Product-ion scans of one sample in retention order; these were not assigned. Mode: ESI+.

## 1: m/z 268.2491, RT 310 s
strong (>30%): 98.976 107.083 121.101 125.093 135.080 135.121 147.035 153.094 156.043 161.128 178.052 203.078 205.074 211.209 223.201 227.080 228.079 229.213 236.089 236.123 245.093 247.096 248.235 249.141 254.098 257.096

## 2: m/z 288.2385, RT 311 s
strong (>30%): 106.085 227.198
medium (5-30%): 228.201 270.242
weak (<5%): 107.089 129.057 183.171 233.187 271.247

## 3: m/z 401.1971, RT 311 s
strong (>30%): 201.110
medium (5-30%): 99.045 101.058 102.063 105.031 105.072 111.042 112.044 116.041 137.096 157.088 165.083 171.096 181.990 183.098 184.101 206.129 207.133 239.123 255.159 256.165 273.169 296.140 313.134 321.164 347.254 370.671 398.222

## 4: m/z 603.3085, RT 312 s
strong (>30%): 227.125 397.219 415.231 567.315 585.324
medium (5-30%): 97.100 107.083 125.095 153.091 163.077 171.098 189.109 228.129 365.135 366.135 379.206 398.222 416.231 429.252 549.301 568.315 569.319 586.328 587.327 603.314
weak (<5%): 261.108 417.234 601.331

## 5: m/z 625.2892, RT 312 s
strong (>30%): 335.220 337.103 337.232
medium (5-30%): 117.070 123.045 145.098 150.064 191.105 227.121 228.136 229.124 241.132 263.085 270.110 307.165 310.232 311.224 337.188 338.104 382.209 385.141 385.192 425.225 426.320 437.217 569.366 622.025 623.388

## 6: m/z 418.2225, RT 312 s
strong (>30%): 401.215
medium (5-30%): 101.056 120.091 155.104 245.209 402.218 403.221
weak (<5%): 108.056 125.094 126.983 135.011 147.076 149.059 154.907 161.095 185.098 196.042 215.035 247.168 247.975 268.097 285.078 327.167 353.138 383.241 388.167 415.155 416.245

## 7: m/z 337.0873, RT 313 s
strong (>30%): 335.218
medium (5-30%): 115.078 117.067 121.101 151.118 155.113 157.085 165.091 181.157 189.126 203.004 209.111 214.179 218.072 221.121 222.116 257.163 275.114 275.202 275.254 276.165 277.170 278.171 293.038 301.197 315.125 319.297 326.657

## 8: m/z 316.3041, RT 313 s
strong (>30%): 149.058
medium (5-30%): 97.100 105.033 123.117 147.117 150.056 155.036 177.085 178.090 209.094 314.275
weak (<5%): 123.042 131.035 138.133 140.112 143.108 144.106 153.087 159.075 181.122 253.072 277.171 279.231 284.192 293.048 299.144 301.170 314.170

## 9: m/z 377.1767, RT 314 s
strong (>30%): 105.031 151.076 177.089 355.182
medium (5-30%): 106.034 107.083 111.082 139.004 141.117 178.093 179.070 191.179 197.987 201.108 201.164 202.115 209.111 217.092 226.080 235.137 248.131 250.077 259.085 298.240 311.174 315.249 345.092 374.132

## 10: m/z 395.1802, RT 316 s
strong (>30%): 177.089
medium (5-30%): 105.031 111.043 123.041 178.092 201.107 273.171 377.194
weak (<5%): 101.057 106.034 127.118 129.051 146.067 162.060 177.129 178.998 179.094 183.100 193.161 195.100 221.082 231.120 274.170 288.140 297.122 358.225 363.211 393.244

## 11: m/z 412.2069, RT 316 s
strong (>30%): 105.032 177.089
medium (5-30%): 111.042 123.041 178.092 183.100 201.113 273.166 377.191 395.200
weak (<5%): 92.054 101.058 105.074 105.987 129.052 142.077 157.102 170.066 177.976 202.115 209.102 215.131 309.276 313.131 378.190 379.210 393.181 410.271

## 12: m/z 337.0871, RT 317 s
strong (>30%): 335.218
medium (5-30%): 91.053 93.022 109.104 147.118 171.118 175.033 179.086 195.097 236.003 251.159 258.117 261.038 263.079 311.055 313.061 315.120 331.215 334.206 335.166 335.272

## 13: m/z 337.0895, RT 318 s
strong (>30%): 105.031 335.215
medium (5-30%): 105.068 123.080 125.097 145.105 201.082 204.900 209.151 213.106 222.115 229.169 245.137 259.085 259.127 266.073 274.104 276.132 303.119 320.271 321.246 321.275 334.799

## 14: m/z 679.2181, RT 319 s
strong (>30%): 337.099 365.134 366.138
medium (5-30%): 106.038 109.102 155.998 184.074 209.114 268.140 283.077 305.161 311.876 335.217 338.106 339.114 363.180 367.140 403.478 474.285 628.255
weak (<5%): 169.100 173.092 306.155 353.991 544.203 558.215 646.384 676.393

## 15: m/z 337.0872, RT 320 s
strong (>30%): 335.212
medium (5-30%): 105.031 111.115 121.098 133.100 141.105 149.054 195.083 225.106 247.124 251.037 253.038 259.169 266.881 314.145 319.012 331.222

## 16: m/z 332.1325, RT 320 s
strong (>30%): 105.032 149.058
medium (5-30%): 91.053 150.060 279.234
weak (<5%): 106.036 106.071 119.085 123.040 135.078 149.129 151.065 189.107 201.143 216.144 224.066 225.169 228.120 233.226 251.197 263.237 276.198 281.240 295.179 298.206 299.258 315.123 316.083

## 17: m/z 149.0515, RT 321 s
strong (>30%): 105.032
medium (5-30%): 106.036
weak (<5%): 105.062 107.038 132.003 146.866

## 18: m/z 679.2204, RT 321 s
strong (>30%): 337.103 365.134
medium (5-30%): 366.137
weak (<5%): 243.096 338.105

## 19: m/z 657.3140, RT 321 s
strong (>30%): 337.101 338.107 339.107 340.110
medium (5-30%): 130.069 149.060 221.156 227.118 247.101 269.059 297.170 334.092 336.158 342.155 345.061 353.680 397.215 411.900 415.235 423.672 469.224 469.715 484.511 502.225 503.243 605.419 607.360 621.328

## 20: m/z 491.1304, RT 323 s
strong (>30%): 334.094
medium (5-30%): 105.032 149.057 335.097 371.077 475.105
weak (<5%): 160.988 267.052 336.091 345.062 389.086 476.105

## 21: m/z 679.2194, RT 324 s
strong (>30%): 337.102 365.134 366.136
medium (5-30%): 338.106
weak (<5%): 171.128 339.107 365.226 367.142 367.193 367.233 600.654

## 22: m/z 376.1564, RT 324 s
strong (>30%): 149.058
medium (5-30%): 105.032 150.061
weak (<5%): 106.034 151.063

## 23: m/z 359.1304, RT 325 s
strong (>30%): 105.031 149.058 163.074
medium (5-30%): 150.062 164.076
weak (<5%): 91.112 95.085 106.034 109.065 109.098 115.139 155.110 163.972 165.076 177.088 179.065 189.071 210.156 218.063 225.145 237.218 253.209 266.216 275.112 307.269 323.231 332.153 343.239

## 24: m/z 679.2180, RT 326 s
strong (>30%): 337.102 365.134 366.135
medium (5-30%): 338.106 367.133
weak (<5%): 104.995 105.068 141.107 174.140 185.117 205.117 225.103 261.215 301.750 321.144 365.203 403.247 419.199 439.237 467.301 468.712 475.685 483.269 511.654 513.739 519.745 551.766 637.348

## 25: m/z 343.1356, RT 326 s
strong (>30%): 105.031 163.073
medium (5-30%): 106.037 164.075 165.080 165.127 181.117 231.218 340.252 341.260
weak (<5%): 101.058 107.031 121.063 125.091 173.090 187.097 197.118 205.194 235.198 250.989 254.232 271.206 283.026 285.115 287.203 295.220 307.226 327.250

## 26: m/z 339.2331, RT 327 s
strong (>30%): 337.103
weak (<5%): 163.072 269.248

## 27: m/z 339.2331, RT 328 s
strong (>30%): 337.103
weak (<5%): 105.030 163.074 226.110 247.118

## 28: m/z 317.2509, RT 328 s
strong (>30%): 149.057 150.062
medium (5-30%): 105.032 111.115 177.088 221.080 281.247
weak (<5%): 91.061 106.034 119.083 133.102 141.086 147.115 148.076 151.061 152.060 177.048 178.095 179.137 181.162 183.010 193.133 211.051 244.129 253.250 269.140 271.101 294.087

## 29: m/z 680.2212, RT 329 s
strong (>30%): 337.102 365.133 366.137
medium (5-30%): 338.104
weak (<5%): 108.085 113.060 163.110 181.095 185.095 186.073 187.109 205.157 223.127 243.093 308.176 311.164 319.179 328.150 339.106 339.175 353.983 364.223 367.135 444.108 549.098 594.297 627.418 677.393

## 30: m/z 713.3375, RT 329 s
strong (>30%): 111.041 129.053 201.109 441.208 442.207 602.321 674.373 711.399
medium (5-30%): 181.124 241.102 256.115 273.168 295.149 296.150 352.242 402.222 423.191 429.260 459.516 473.147 474.278 495.258 545.691 557.332 563.276 612.139 641.304 658.388

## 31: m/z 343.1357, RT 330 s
strong (>30%): 105.033 163.074
medium (5-30%): 164.078 265.221 325.215
weak (<5%): 104.876 106.035 109.098 123.042 142.981 149.064 151.066 162.983 165.083 173.108 193.188 196.078 209.151 215.172 223.100 225.112 225.145 240.231 255.170 278.128 282.088 283.157 303.164

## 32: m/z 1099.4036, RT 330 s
strong (>30%): 99.043 130.071 145.105 206.103 209.091 229.154 241.162 270.136 271.150 331.149 357.216 417.244 436.271 502.548 562.328 594.248 618.229 619.282 679.308 799.359 858.262 859.369 861.393 919.393 958.414 979.401 980.407 1095.501

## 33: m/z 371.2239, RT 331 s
strong (>30%): 125.096 127.110 171.099 189.110 227.126
medium (5-30%): 97.098 107.082 121.103 126.098 128.079 135.077 143.101 147.118 153.088 171.011 172.102 190.111 191.097 193.014 228.128 232.119 245.124 247.136 281.180 284.125 291.181 356.229 369.413

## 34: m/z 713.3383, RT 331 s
strong (>30%): 109.063 117.068 129.055 145.099 189.115 202.115 217.071 227.120 235.151 239.120 245.068 251.081 257.118 304.220 311.185 337.101 385.223 413.208 433.211 437.276 641.429 642.314 661.398 677.442 693.430 698.439 710.369 711.417

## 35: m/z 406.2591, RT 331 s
strong (>30%): 201.145 227.126 371.238
medium (5-30%): 79.896 102.947 125.094 171.100 172.146 187.029 189.110 193.125 196.120 197.020 208.014 209.045 237.217 240.163 245.137 248.150 251.048 260.829 274.157 277.214 301.104 325.185 337.104 366.187 372.246

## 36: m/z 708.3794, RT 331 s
strong (>30%): 365.133
medium (5-30%): 131.082 137.095 138.021 159.115 195.114 209.129 213.112 239.172 273.167 275.208 337.108 345.195 365.229 366.135 473.265 493.293 518.721 525.289 546.282 556.628 599.440 601.304 641.424 654.430 673.381 688.403 691.447

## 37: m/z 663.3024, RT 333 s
strong (>30%): 249.108 337.104 338.103 365.134 366.132 439.287 660.403
medium (5-30%): 123.078 125.901 135.115 143.105 155.095 193.930 231.109 258.206 277.214 325.197 331.193 349.198 369.225 373.223 457.290 520.706 521.351 625.900 632.283 639.369 644.378

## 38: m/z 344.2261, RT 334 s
strong (>30%): 105.032 163.073
medium (5-30%): 106.035 107.058 152.060 153.087 157.125 159.100 161.128 164.078 183.110 207.178 225.112 281.057 325.233 327.210 329.155 341.142
weak (<5%): 114.145 125.091 133.098 141.096 193.128 199.167 263.227 287.061 289.198 307.273

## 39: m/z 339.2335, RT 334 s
strong (>30%): 337.103
medium (5-30%): 317.180
weak (<5%): 91.053 105.031 113.071 150.981 151.108 163.071 177.075 221.141 233.068 240.983 253.889 281.160 294.111 299.159 318.175 321.107 337.153 337.232

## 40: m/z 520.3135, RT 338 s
strong (>30%): 104.106 105.030 117.087 124.999 163.071 184.072 207.064 369.124 498.488 507.498
medium (5-30%): 149.028 155.093 163.099 185.074 195.144 208.132 213.118 228.919 233.977 257.172 265.107 290.111 323.138 324.146 362.241 427.219 498.997 517.278

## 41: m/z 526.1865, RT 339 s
strong (>30%): 107.087 125.090 145.103 149.954 157.085 197.087 211.079 215.038 249.191 275.205 277.174 281.170 285.131 295.209 340.216 351.198 365.135 384.170 394.230 410.211 457.387 489.342 506.366 508.390 520.225
medium (5-30%): 169.098 203.137 247.931

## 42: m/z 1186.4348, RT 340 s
strong (>30%): 169.105 180.106 233.070 265.178 313.162 337.108 349.174 457.221 475.290 546.343 563.300 623.326 624.339 647.253 655.382 688.392 719.411 732.288 850.069 864.407 872.163 924.442 998.837 1041.456 1048.771 1126.496 1136.923 1181.530

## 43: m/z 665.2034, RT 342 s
strong (>30%): 337.101 351.118
medium (5-30%): 151.108 157.095 165.050 171.105 181.124 206.035 209.039 217.066 230.151 237.110 252.166 277.177 302.194 325.160 333.135 337.197 338.105 342.206 352.123 365.128 375.167 378.397 392.212 402.241 448.354 646.545

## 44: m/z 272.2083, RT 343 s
strong (>30%): 90.053 95.084 109.099 183.172
medium (5-30%): 88.939 91.053 101.056 105.031 110.103 123.116 137.093 141.088 165.162 184.176 185.178 206.189 237.086 254.207
weak (<5%): 96.085 97.094 99.077 124.123 126.098 165.078 183.102 219.092 255.213 269.137

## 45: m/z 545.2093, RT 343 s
strong (>30%): 272.220
medium (5-30%): 273.222
weak (<5%): 90.055 109.099 155.103 274.223

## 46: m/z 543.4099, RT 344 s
strong (>30%): 272.220
medium (5-30%): 177.092 217.101 273.223 274.221 498.493
weak (<5%): 95.005 109.102 119.085 131.933 143.104 155.981 188.145 203.119 219.145 226.989 245.079 247.946 255.164 328.669 375.244 385.203 388.653 445.765 480.474 507.488 509.332 523.342

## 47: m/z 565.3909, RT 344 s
strong (>30%): 294.202
medium (5-30%): 122.107 127.145 137.093 145.103 176.140 183.104 187.083 189.139 196.976 205.128 207.101 212.068 245.140 290.132 293.954 295.204 331.182 333.157 337.095 343.204 365.143 392.704 435.092 489.346 491.220 545.396 563.304

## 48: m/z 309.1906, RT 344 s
strong (>30%): 193.120
medium (5-30%): 123.043 194.124 291.197 292.195 293.211
weak (<5%): 98.107 109.030 109.054 109.104 111.044 113.096 124.048 129.071 137.133 145.103 153.128 167.102 189.118 207.123 232.152 248.206 263.200 264.205 267.146 275.194 302.209 307.148

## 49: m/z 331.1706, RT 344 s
strong (>30%): 149.058
medium (5-30%): 105.032 150.061
weak (<5%): 106.036 149.120 163.110 169.108 214.030 216.150 219.208 224.102 227.196 272.219 286.227 323.145

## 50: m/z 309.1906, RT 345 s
strong (>30%): 193.121
medium (5-30%): 97.061 109.026 123.043 141.131 194.124 232.180 273.169 291.190 293.206 294.216 307.186
weak (<5%): 105.033 107.085 125.094 127.080 153.091 159.112 163.110 179.848 199.094 205.108 223.130 263.201 267.156 273.203 275.053 307.149

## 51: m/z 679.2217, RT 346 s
strong (>30%): 337.102 365.134
medium (5-30%): 338.105 366.137 367.140
weak (<5%): 175.100 225.038 229.205 307.248 339.106 353.673 365.260 381.117 406.896 409.261 417.235 429.005 472.349 530.662 660.555 677.414

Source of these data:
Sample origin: Homo sapiens
Acquired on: maXis
Preparation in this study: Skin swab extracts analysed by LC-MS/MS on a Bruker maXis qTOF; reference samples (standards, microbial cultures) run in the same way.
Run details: material: skin swab
Study: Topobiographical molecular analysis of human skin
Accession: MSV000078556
